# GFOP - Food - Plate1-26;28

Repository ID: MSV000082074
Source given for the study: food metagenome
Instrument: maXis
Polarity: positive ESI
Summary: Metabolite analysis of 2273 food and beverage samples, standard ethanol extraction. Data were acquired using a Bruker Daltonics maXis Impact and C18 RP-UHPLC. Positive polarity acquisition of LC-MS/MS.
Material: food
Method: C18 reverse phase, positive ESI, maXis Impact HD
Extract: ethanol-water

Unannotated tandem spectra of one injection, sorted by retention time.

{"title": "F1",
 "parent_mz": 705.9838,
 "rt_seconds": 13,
 "ions": [[203.050, 0.045], [296.069, 0.070], [365.106, 1.000], [366.106, 0.126], [543.134, 0.719], [544.137, 0.127], [545.140, 0.090], [602.025, 0.060]]}

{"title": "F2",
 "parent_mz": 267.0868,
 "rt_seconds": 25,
 "ions": [[119.047, 0.093], [133.029, 0.125], [136.061, 0.242], [137.059, 0.127], [147.045, 0.342], [153.057, 0.136], [161.060, 0.107], [162.032, 0.161], [163.037, 0.097], [175.041, 0.110], [177.055, 1.000], [178.058, 0.113], [189.053, 0.101], [192.043, 0.286]]}

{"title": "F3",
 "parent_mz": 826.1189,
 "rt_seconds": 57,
 "ions": [[146.061, 0.013], [188.071, 0.262], [189.074, 0.031], [205.097, 0.137], [206.100, 0.017], [622.029, 1.000], [623.032, 0.139], [624.032, 0.027]]}

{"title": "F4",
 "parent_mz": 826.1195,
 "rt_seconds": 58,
 "ions": [[188.071, 0.252], [189.074, 0.033], [205.097, 0.144], [206.100, 0.024], [540.005, 0.015], [622.029, 1.000], [623.032, 0.142], [624.033, 0.022]]}

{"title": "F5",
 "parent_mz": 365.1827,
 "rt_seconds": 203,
 "ions": [[112.084, 0.100], [117.034, 0.091], [129.114, 0.286], [145.029, 0.251], [177.056, 1.000], [178.058, 0.098], [246.113, 0.065], [305.158, 0.233], [365.178, 0.052]]}

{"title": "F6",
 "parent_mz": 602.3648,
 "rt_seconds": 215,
 "ions": [[115.090, 0.041], [120.080, 0.134], [129.065, 0.049], [146.094, 0.170], [198.124, 0.067], [219.149, 0.198], [220.153, 0.088], [226.119, 0.328], [227.121, 0.064], [243.145, 1.000], [244.150, 0.111], [247.146, 0.268], [248.145, 0.079], [360.227, 0.041]]}

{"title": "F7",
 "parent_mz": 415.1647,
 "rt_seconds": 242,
 "ions": [[171.033, 0.019], [189.044, 0.063], [207.053, 0.027], [209.050, 0.048], [227.060, 0.346], [245.070, 1.000], [246.077, 0.051], [247.067, 0.021], [263.080, 0.852], [264.087, 0.079], [281.092, 0.039], [415.163, 0.043]]}

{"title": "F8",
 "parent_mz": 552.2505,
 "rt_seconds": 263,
 "ions": [[219.018, 0.122], [237.028, 0.155], [253.195, 0.801], [254.196, 0.200], [261.029, 0.322], [279.039, 1.000], [280.044, 0.093], [321.050, 0.092], [383.086, 0.173], [393.071, 0.128], [397.313, 0.138], [405.071, 0.190], [467.106, 0.085], [471.223, 0.061]]}

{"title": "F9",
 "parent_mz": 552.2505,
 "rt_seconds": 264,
 "ions": [[145.048, 0.093], [201.010, 0.116], [219.018, 0.156], [237.030, 0.229], [253.194, 0.744], [254.201, 0.150], [261.029, 0.242], [279.038, 1.000], [280.041, 0.121], [383.088, 0.211], [393.070, 0.195], [397.313, 0.147], [405.073, 0.094], [467.106, 0.095]]}

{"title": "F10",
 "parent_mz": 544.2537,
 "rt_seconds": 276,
 "ions": [[145.050, 0.193], [185.012, 0.315], [203.024, 0.407], [219.019, 0.169], [245.034, 0.155], [253.195, 1.000], [254.197, 0.195], [271.208, 0.177], [275.047, 0.153], [308.160, 0.133], [317.058, 0.132], [317.168, 0.140], [335.066, 0.142], [519.264, 0.257]]}

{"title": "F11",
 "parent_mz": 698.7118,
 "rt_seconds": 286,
 "ions": [[106.029, 0.143], [124.040, 0.132], [146.059, 1.000], [147.062, 0.108], [174.055, 0.578], [192.065, 0.218], [250.071, 0.150], [268.082, 0.565], [269.085, 0.122], [300.086, 0.075], [318.097, 0.083], [567.160, 0.074], [585.172, 0.087], [603.185, 0.073]]}

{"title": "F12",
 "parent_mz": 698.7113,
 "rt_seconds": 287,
 "ions": [[106.029, 0.093], [109.029, 0.075], [124.038, 0.077], [146.060, 1.000], [147.063, 0.154], [174.055, 0.409], [192.065, 0.233], [250.071, 0.084], [268.081, 0.454], [269.086, 0.063], [300.087, 0.089], [436.112, 0.056], [567.158, 0.049], [585.172, 0.068]]}

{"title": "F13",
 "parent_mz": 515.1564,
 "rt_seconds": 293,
 "ions": [[127.041, 0.065], [145.029, 0.200], [146.033, 0.047], [149.056, 0.046], [177.056, 1.000], [178.055, 0.110], [303.088, 0.058]]}

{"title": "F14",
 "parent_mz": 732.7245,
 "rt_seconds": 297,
 "ions": [[109.030, 0.055], [146.060, 1.000], [147.064, 0.148], [174.055, 0.736], [175.057, 0.072], [192.066, 0.287], [250.071, 0.044], [268.081, 0.239], [300.087, 0.172], [318.096, 0.100], [336.105, 0.067], [567.162, 0.075], [585.175, 0.070], [603.182, 0.065]]}

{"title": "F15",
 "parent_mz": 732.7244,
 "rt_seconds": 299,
 "ions": [[109.028, 0.059], [127.037, 0.063], [146.061, 1.000], [147.063, 0.098], [174.055, 0.723], [175.055, 0.084], [192.066, 0.307], [268.083, 0.243], [300.088, 0.146], [318.096, 0.053], [336.107, 0.063], [567.165, 0.073], [585.168, 0.074], [603.185, 0.077]]}

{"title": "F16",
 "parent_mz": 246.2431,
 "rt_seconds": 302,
 "ions": [[88.076, 0.100], [106.091, 0.075], [202.217, 0.048], [228.234, 0.187], [246.245, 1.000]]}

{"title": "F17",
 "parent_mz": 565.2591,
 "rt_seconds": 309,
 "ions": [[147.115, 0.113], [203.025, 0.191], [219.018, 0.104], [253.195, 1.000], [254.198, 0.250], [263.044, 0.188], [281.054, 0.142], [283.243, 0.109], [287.045, 0.167], [305.051, 0.137], [347.066, 0.117], [397.314, 0.170], [425.094, 0.153], [565.264, 0.119]]}

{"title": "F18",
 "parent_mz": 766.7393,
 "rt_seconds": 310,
 "ions": [[109.027, 0.071], [146.061, 1.000], [147.062, 0.146], [174.055, 0.621], [175.059, 0.109], [192.065, 0.274], [264.085, 0.038], [300.088, 0.221], [318.098, 0.121], [336.112, 0.111]]}

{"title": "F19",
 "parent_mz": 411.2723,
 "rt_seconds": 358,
 "ions": [[409.259, 0.121], [411.273, 1.000]]}

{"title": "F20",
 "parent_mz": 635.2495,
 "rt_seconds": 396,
 "ions": [[188.093, 0.066], [206.106, 0.037], [337.204, 0.030], [337.274, 0.130], [377.091, 0.026], [455.189, 0.227], [455.697, 0.041], [456.193, 0.044], [473.197, 1.000], [474.201, 0.265], [475.203, 0.043], [538.296, 0.039], [556.308, 0.048], [635.244, 0.083]]}

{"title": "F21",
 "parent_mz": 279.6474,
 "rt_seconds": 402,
 "ions": [[86.097, 0.161], [104.107, 0.136], [112.990, 0.087], [125.000, 0.577], [131.000, 0.096], [136.933, 0.234], [154.943, 0.138], [172.951, 0.116], [180.955, 0.153], [181.028, 0.196], [184.074, 1.000], [198.968, 0.204], [216.980, 0.108], [240.098, 0.327]]}

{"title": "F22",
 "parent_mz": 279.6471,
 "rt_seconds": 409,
 "ions": [[86.097, 0.198], [104.107, 0.356], [112.991, 0.228], [125.000, 0.256], [131.002, 0.205], [136.931, 0.210], [139.031, 0.145], [154.942, 0.196], [162.947, 0.189], [172.952, 0.154], [180.957, 0.209], [184.074, 1.000], [198.968, 0.251], [216.978, 0.246]]}

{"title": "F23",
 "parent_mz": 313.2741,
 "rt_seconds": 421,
 "ions": [[104.107, 0.209], [112.991, 0.135], [131.001, 0.179], [139.028, 0.171], [149.010, 0.384], [149.059, 0.145], [158.037, 0.112], [180.958, 0.144], [184.074, 1.000], [198.965, 0.119], [210.969, 0.197], [216.981, 0.135], [228.978, 0.175], [313.278, 0.122]]}

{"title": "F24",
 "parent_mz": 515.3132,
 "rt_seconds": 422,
 "ions": [[86.097, 0.055], [104.106, 0.430], [146.982, 0.189], [184.075, 0.076], [313.274, 0.203], [314.273, 0.047], [359.181, 0.040], [415.219, 0.033], [449.198, 0.038], [459.249, 1.000], [460.250, 0.107], [478.328, 0.121], [513.306, 0.068], [515.311, 0.084]]}

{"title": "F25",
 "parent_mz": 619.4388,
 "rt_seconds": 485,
 "ions": [[289.942, 0.036], [331.955, 0.069], [351.961, 0.066], [353.954, 0.035], [393.971, 0.113], [413.976, 0.102], [415.972, 0.099], [455.986, 0.124], [475.994, 0.160], [477.989, 0.254], [540.006, 0.684], [541.010, 0.055], [558.015, 0.236], [619.439, 1.000]]}

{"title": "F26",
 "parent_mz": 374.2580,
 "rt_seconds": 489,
 "ions": [[81.071, 0.055], [95.086, 0.083], [112.030, 0.037], [131.002, 0.219], [149.013, 0.262], [167.023, 0.113], [197.119, 0.104], [206.127, 0.073], [263.236, 0.070], [319.194, 0.211], [320.200, 0.051], [337.205, 1.000], [338.208, 0.158], [355.217, 0.130]]}

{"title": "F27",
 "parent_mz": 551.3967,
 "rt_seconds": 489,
 "ions": [[131.001, 0.127], [149.013, 0.136], [197.119, 0.307], [206.124, 0.244], [243.142, 0.138], [263.236, 0.086], [319.194, 0.141], [337.205, 0.576], [337.275, 0.081], [338.208, 0.100], [355.219, 0.077], [374.258, 1.000], [374.760, 0.510], [375.264, 0.149]]}

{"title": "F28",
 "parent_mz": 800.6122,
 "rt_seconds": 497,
 "ions": [[125.001, 0.025], [135.114, 0.013], [184.074, 1.000], [185.079, 0.072], [186.075, 0.014], [195.003, 0.087], [304.267, 0.013], [603.537, 0.012], [657.582, 0.144], [658.588, 0.082], [659.588, 0.024], [797.531, 0.017], [798.537, 0.011], [800.615, 0.102]]}

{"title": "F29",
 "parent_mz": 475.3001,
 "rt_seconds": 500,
 "ions": [[145.027, 0.300], [146.035, 0.054], [177.055, 1.000], [178.058, 0.096], [251.046, 0.688], [252.045, 0.130], [307.110, 0.825], [308.108, 0.103], [309.111, 0.056], [363.170, 0.814], [364.179, 0.117], [419.238, 0.107]]}

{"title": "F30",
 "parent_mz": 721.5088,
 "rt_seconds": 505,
 "ions": [[133.083, 0.021], [155.014, 0.022], [184.072, 0.037], [551.504, 0.056], [625.521, 0.024], [721.508, 1.000]]}

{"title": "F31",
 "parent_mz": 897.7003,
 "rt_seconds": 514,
 "ions": [[95.082, 0.009], [121.104, 0.011], [301.216, 0.010], [595.467, 0.026], [596.476, 0.026], [597.490, 0.049], [598.491, 0.043], [599.490, 0.010], [617.454, 0.036], [618.457, 0.019], [619.470, 0.088], [620.472, 0.027], [621.424, 0.011], [897.694, 1.000]]}

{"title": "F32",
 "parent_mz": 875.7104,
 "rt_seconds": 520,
 "ions": [[121.102, 0.057], [131.087, 0.061], [184.075, 0.099], [259.207, 0.056], [261.224, 0.082], [263.237, 0.080], [595.473, 0.235], [596.472, 0.102], [597.486, 0.198], [598.485, 0.078], [599.500, 0.077], [620.592, 0.067], [687.640, 0.071], [875.714, 1.000]]}

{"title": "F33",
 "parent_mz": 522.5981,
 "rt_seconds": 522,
 "ions": [[184.073, 0.052], [381.326, 0.025], [520.582, 0.044], [522.598, 1.000]]}

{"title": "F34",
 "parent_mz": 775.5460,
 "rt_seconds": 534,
 "ions": [[95.087, 0.041], [184.074, 1.000], [185.077, 0.070], [195.004, 0.044], [263.233, 0.038], [337.267, 0.067], [603.536, 0.658], [604.540, 0.336], [605.540, 0.089], [631.566, 0.148], [632.573, 0.056]]}

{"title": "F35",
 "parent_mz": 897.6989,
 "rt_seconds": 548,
 "ions": [[121.102, 0.013], [137.132, 0.011], [261.224, 0.011], [301.219, 0.016], [595.476, 0.038], [596.470, 0.032], [597.488, 0.078], [598.491, 0.061], [599.500, 0.027], [617.447, 0.040], [618.460, 0.019], [619.469, 0.084], [620.470, 0.050], [897.696, 1.000]]}

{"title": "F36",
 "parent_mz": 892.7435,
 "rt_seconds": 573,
 "ions": [[135.117, 0.121], [149.132, 0.064], [261.222, 0.190], [263.239, 0.115], [283.016, 0.054], [595.474, 0.502], [596.475, 0.293], [597.371, 0.047], [597.488, 1.000], [598.491, 0.444], [599.487, 0.097], [617.457, 0.071], [619.469, 0.192], [620.472, 0.047]]}

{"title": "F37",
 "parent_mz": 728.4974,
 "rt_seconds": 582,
 "ions": [[601.517, 0.098], [728.500, 1.000]]}

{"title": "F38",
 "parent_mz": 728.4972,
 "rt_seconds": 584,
 "ions": [[313.189, 0.037], [601.524, 0.075], [602.537, 0.038], [728.496, 1.000]]}

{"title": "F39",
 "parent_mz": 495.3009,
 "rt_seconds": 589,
 "ions": [[426.790, 0.049], [493.222, 0.059], [495.297, 1.000]]}

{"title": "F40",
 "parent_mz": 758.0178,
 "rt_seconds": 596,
 "ions": [[184.074, 0.895], [335.259, 0.034], [389.266, 0.030], [575.520, 0.047], [621.418, 0.039], [755.449, 0.068], [756.504, 0.108], [758.020, 1.000]]}

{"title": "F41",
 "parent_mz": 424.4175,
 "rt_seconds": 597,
 "ions": [[107.086, 0.043], [154.123, 0.052], [308.331, 1.000], [309.336, 0.264], [406.404, 0.049], [424.412, 0.107]]}

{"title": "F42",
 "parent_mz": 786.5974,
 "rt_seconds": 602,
 "ions": [[125.001, 0.014], [184.073, 1.000], [185.076, 0.060], [601.521, 0.017], [645.584, 0.193], [646.585, 0.091], [647.594, 0.027]]}

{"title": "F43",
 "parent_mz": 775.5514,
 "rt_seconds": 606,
 "ions": [[117.090, 0.083], [157.105, 0.069], [184.073, 1.000], [337.278, 0.073], [389.259, 0.096], [447.293, 0.086], [505.340, 0.079], [563.382, 0.078], [603.535, 0.124], [604.538, 0.129], [621.419, 0.067], [631.570, 0.210], [632.574, 0.151], [679.458, 0.111]]}

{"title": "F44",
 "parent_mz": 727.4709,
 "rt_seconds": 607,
 "ions": [[87.044, 0.061], [184.073, 0.053], [261.224, 0.048], [417.250, 0.064], [601.520, 0.122], [602.533, 0.093], [704.965, 0.050], [727.468, 1.000]]}

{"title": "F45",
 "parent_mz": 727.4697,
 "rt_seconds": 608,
 "ions": [[601.520, 0.156], [602.521, 0.061], [629.544, 0.075], [704.458, 0.057], [704.956, 0.043], [727.471, 1.000]]}

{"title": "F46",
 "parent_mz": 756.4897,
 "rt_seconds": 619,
 "ions": [[87.043, 0.042], [184.072, 0.469], [185.078, 0.041], [733.991, 0.053], [756.496, 1.000]]}

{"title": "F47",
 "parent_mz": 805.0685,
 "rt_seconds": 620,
 "ions": [[117.092, 0.128], [175.131, 0.084], [184.073, 1.000], [185.075, 0.201], [186.123, 0.123], [389.250, 0.130], [447.292, 0.144], [505.339, 0.134], [563.375, 0.141], [621.427, 0.078], [679.460, 0.108], [737.495, 0.080], [801.617, 0.081], [802.558, 0.066]]}

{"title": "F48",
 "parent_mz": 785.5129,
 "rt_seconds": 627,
 "ions": [[184.073, 1.000], [185.073, 0.050], [417.245, 0.028], [475.293, 0.028], [645.582, 0.196], [646.585, 0.058], [707.444, 0.036], [765.505, 0.031], [785.514, 0.748]]}

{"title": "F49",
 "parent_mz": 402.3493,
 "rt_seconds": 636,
 "ions": [[97.100, 0.029], [109.066, 0.063], [121.066, 0.062], [123.046, 0.032], [136.051, 0.343], [137.059, 1.000], [138.067, 0.344], [149.060, 0.061], [149.098, 0.035], [150.066, 0.132], [163.073, 0.104], [177.091, 0.810], [178.094, 0.075], [402.351, 0.567]]}

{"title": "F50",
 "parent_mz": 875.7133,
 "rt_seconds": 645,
 "ions": [[261.222, 0.054], [541.460, 0.042], [575.509, 0.103], [576.509, 0.046], [595.472, 0.151], [596.473, 0.107], [597.487, 0.197], [598.496, 0.068], [599.502, 0.048], [872.577, 0.044], [873.083, 0.066], [873.601, 1.000], [874.101, 0.914], [875.712, 0.968]]}

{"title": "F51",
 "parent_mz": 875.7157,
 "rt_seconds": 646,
 "ions": [[135.119, 0.038], [161.134, 0.044], [261.222, 0.070], [337.272, 0.049], [539.454, 0.042], [575.504, 0.151], [595.475, 0.145], [596.470, 0.061], [597.489, 0.188], [598.490, 0.077], [873.083, 0.048], [873.601, 0.759], [874.105, 0.897], [875.711, 1.000]]}

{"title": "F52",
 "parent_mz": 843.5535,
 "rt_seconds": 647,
 "ions": [[87.044, 0.033], [184.075, 0.033], [200.125, 0.029], [337.272, 0.047], [417.247, 0.030], [533.335, 0.044], [591.375, 0.037], [649.418, 0.043], [657.587, 0.029], [658.602, 0.033], [707.446, 0.028], [708.473, 0.037], [821.055, 0.033], [843.556, 1.000]]}

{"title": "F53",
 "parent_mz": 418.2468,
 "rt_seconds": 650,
 "ions": [[150.067, 0.246], [151.075, 1.000], [152.084, 0.122], [164.085, 0.042], [177.094, 0.047], [191.107, 0.205], [205.122, 0.041], [416.365, 0.294]]}

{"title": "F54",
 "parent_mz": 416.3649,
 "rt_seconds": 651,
 "ions": [[122.072, 0.017], [123.081, 0.036], [150.068, 0.165], [151.075, 1.000], [152.081, 0.155], [153.084, 0.016], [163.077, 0.014], [163.113, 0.016], [164.083, 0.027], [177.092, 0.060], [191.106, 0.181], [192.110, 0.025], [205.122, 0.032], [416.366, 0.313]]}

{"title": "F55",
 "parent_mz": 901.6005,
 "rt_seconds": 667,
 "ions": [[87.046, 0.028], [117.090, 0.019], [200.121, 0.031], [417.244, 0.028], [475.289, 0.039], [533.331, 0.033], [591.378, 0.032], [597.492, 0.026], [649.412, 0.025], [707.449, 0.025], [881.570, 0.024], [898.702, 0.022], [899.134, 0.028], [901.598, 1.000]]}

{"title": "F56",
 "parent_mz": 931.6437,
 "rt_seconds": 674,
 "ions": [[87.044, 0.029], [115.078, 0.028], [117.092, 0.034], [157.102, 0.027], [157.118, 0.034], [337.165, 0.040], [595.483, 0.027], [597.481, 0.040], [650.418, 0.024], [707.457, 0.045], [708.457, 0.024], [765.493, 0.032], [928.158, 0.025], [931.635, 1.000]]}

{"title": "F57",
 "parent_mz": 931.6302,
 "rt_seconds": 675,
 "ions": [[99.078, 0.026], [157.123, 0.036], [417.247, 0.037], [475.288, 0.033], [533.324, 0.024], [563.376, 0.022], [591.367, 0.046], [595.475, 0.024], [597.494, 0.026], [649.412, 0.045], [707.454, 0.048], [823.541, 0.027], [908.110, 0.026], [931.631, 1.000]]}

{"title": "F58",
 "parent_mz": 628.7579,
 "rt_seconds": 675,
 "ions": [[87.045, 0.045], [613.073, 0.052], [625.311, 0.051], [626.399, 0.065], [628.757, 1.000]]}

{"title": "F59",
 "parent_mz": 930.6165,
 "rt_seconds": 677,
 "ions": [[200.119, 0.022], [258.163, 0.037], [475.292, 0.049], [533.334, 0.023], [591.374, 0.026], [597.494, 0.022], [598.497, 0.022], [649.407, 0.030], [707.458, 0.049], [765.496, 0.023], [766.501, 0.033], [823.538, 0.023], [928.641, 0.032], [930.615, 1.000]]}

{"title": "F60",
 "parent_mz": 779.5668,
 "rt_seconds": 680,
 "ions": [[124.999, 0.032], [184.040, 0.032], [184.074, 0.679], [262.255, 0.066], [777.536, 0.038], [779.566, 1.000]]}
